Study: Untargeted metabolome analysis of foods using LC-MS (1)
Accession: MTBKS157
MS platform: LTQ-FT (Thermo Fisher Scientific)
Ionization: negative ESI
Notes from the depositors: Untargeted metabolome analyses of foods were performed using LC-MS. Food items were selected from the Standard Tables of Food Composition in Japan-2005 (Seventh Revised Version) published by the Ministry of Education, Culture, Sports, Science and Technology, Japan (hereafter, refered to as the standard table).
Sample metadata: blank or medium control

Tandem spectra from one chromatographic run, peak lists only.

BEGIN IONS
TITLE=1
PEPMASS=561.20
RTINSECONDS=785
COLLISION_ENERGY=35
258.96 235
403.03 204
414.84 325
470.77 180
486.84 629
488.01 312
514.86 934
524.44 154
529.71 541
530.76 999
537.94 274
542.11 167
543.85 205
547.04 116
END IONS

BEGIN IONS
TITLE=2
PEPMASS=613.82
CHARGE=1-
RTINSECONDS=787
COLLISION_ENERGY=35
467.92 250
485.63 151
507.06 115
530.19 106
540.00 53
554.95 287
567.09 93
567.71 103
569.28 353
573.65 999
583.03 98
585.70 164
590.71 67
595.72 115
601.38 343
605.32 902
END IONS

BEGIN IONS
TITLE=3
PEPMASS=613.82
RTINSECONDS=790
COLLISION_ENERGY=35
262.01 336
553.00 573
568.01 987
570.02 196
572.88 160
582.75 443
583.92 95
584.71 103
590.80 999
595.10 329
595.98 479
END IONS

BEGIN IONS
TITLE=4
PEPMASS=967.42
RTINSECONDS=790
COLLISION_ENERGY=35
672.83 341
920.71 904
944.17 666
967.56 999
END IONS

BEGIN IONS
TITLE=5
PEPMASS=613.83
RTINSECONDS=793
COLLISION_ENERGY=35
567.86 629
569.86 493
579.89 570
581.97 158
585.22 253
586.67 245
590.19 296
590.82 999
596.85 334
604.44 343
605.08 660
END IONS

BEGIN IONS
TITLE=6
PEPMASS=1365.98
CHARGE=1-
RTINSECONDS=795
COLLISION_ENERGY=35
1186.63 999
END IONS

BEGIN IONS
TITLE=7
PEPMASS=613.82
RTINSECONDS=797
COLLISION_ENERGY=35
523.89 253
525.98 145
529.70 53
567.79 999
570.85 110
581.37 377
591.08 510
595.71 504
613.69 504
END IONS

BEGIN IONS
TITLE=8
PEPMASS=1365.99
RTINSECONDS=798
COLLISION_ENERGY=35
698.29 676
1321.65 999
END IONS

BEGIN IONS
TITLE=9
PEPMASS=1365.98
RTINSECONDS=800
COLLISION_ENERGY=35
1346.03 999
END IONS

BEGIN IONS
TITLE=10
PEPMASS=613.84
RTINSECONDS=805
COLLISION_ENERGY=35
556.95 169
567.76 438
569.71 999
580.18 139
581.98 105
592.69 156
604.70 478
613.71 139
END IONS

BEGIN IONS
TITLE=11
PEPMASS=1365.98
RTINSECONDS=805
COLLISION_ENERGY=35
1106.04 999
END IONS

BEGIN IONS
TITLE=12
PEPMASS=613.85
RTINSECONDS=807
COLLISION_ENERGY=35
265.80 43
477.68 69
523.77 88
549.97 316
551.81 43
556.54 141
567.21 510
567.88 497
569.03 52
591.24 999
592.82 98
597.28 118
END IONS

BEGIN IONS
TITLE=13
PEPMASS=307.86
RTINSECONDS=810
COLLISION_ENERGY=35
200.98 12
210.57 15
217.95 18
219.95 17
225.05 11
235.82 19
261.28 13
261.88 12
263.31 72
263.93 999
286.58 35
289.15 14
290.05 100
292.89 11
END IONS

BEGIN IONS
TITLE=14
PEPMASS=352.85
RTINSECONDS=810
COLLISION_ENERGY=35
118.98 10
162.93 10
190.88 110
198.18 13
199.14 14
218.99 39
262.78 999
264.96 328
272.72 14
278.80 30
306.06 38
307.12 99
308.91 335
325.11 10
334.82 85
336.37 14
END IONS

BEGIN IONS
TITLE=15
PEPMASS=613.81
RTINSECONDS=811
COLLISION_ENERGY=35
523.98 939
525.93 283
554.32 134
567.84 141
568.90 66
569.88 71
571.89 175
582.78 153
585.56 91
590.78 999
595.77 332
599.89 115
END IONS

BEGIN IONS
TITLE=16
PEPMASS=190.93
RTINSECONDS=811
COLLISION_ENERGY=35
102.81 19
146.91 999
END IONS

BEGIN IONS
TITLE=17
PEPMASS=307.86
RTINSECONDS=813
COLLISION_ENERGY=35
189.83 28
217.79 38
218.91 18
235.71 25
252.10 11
261.43 46
262.15 14
263.79 999
END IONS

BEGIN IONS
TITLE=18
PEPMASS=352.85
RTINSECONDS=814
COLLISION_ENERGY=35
146.83 41
190.96 75
211.00 13
218.88 44
221.17 15
235.06 14
261.26 22
262.85 999
264.85 237
306.90 164
308.90 324
322.68 36
329.79 17
334.91 20
END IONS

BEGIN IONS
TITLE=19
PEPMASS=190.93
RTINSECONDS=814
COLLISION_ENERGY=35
102.84 29
146.91 999
172.82 20
END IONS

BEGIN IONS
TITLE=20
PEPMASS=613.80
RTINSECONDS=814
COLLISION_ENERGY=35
467.86 262
499.93 603
506.17 204
523.78 999
535.53 194
541.83 561
567.89 961
569.89 132
578.92 247
582.25 172
590.87 368
598.82 213
END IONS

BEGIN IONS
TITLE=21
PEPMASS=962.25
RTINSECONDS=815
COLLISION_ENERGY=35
814.91 469
924.86 999
943.92 643
END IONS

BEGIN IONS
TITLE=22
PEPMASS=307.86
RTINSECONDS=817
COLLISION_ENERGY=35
217.88 13
219.21 12
245.77 16
260.83 16
261.92 13
263.80 999
288.65 12
289.91 23
END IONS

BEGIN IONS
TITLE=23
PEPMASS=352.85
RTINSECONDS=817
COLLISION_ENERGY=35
162.93 18
190.89 70
218.91 80
234.22 14
234.94 16
262.91 999
264.90 290
278.92 21
280.55 47
294.85 23
306.34 63
307.13 59
308.82 381
309.46 11
310.63 37
336.84 17
END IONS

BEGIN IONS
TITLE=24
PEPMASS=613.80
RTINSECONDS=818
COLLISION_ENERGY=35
469.83 262
523.48 999
567.97 930
569.50 425
590.69 865
591.44 278
592.23 386
595.27 300
595.90 310
598.65 317
604.36 581
613.84 336
END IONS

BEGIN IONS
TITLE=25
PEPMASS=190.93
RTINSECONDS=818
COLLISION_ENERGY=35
146.82 999
END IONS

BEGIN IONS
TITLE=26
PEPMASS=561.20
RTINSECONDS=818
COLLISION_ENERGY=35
414.97 153
442.98 264
450.85 208
455.70 210
472.09 152
488.03 67
498.68 303
499.61 108
504.55 157
514.99 407
516.50 400
517.62 999
530.80 454
537.86 119
541.90 62
542.91 160
543.96 81
END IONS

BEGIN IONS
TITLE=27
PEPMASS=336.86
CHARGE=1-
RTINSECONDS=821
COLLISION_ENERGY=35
146.97 99
190.95 736
193.21 25
245.13 23
247.13 24
263.01 58
281.13 35
291.22 125
292.85 999
320.99 84
END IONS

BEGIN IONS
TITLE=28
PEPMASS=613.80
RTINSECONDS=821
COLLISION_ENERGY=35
468.27 124
523.52 73
525.84 112
549.78 135
556.94 186
567.93 923
570.11 329
584.62 241
590.59 999
600.11 147
604.97 576
605.94 390
END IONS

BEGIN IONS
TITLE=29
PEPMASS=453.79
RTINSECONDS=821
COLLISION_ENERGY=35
196.97 73
245.74 18
252.43 93
279.59 56
307.93 999
312.01 24
323.16 51
358.11 156
363.97 528
365.86 51
379.85 106
382.05 93
391.77 81
407.78 187
408.74 77
409.70 47
411.94 24
422.25 101
428.88 29
430.25 111
432.87 110
435.10 110
END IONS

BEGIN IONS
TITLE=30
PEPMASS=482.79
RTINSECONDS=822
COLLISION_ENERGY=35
267.24 55
336.84 999
392.88 130
398.25 60
408.95 747
410.94 55
418.82 67
420.63 38
436.49 190
437.13 59
439.03 157
451.44 45
455.29 76
459.87 59
464.98 133
467.82 27
473.37 87
END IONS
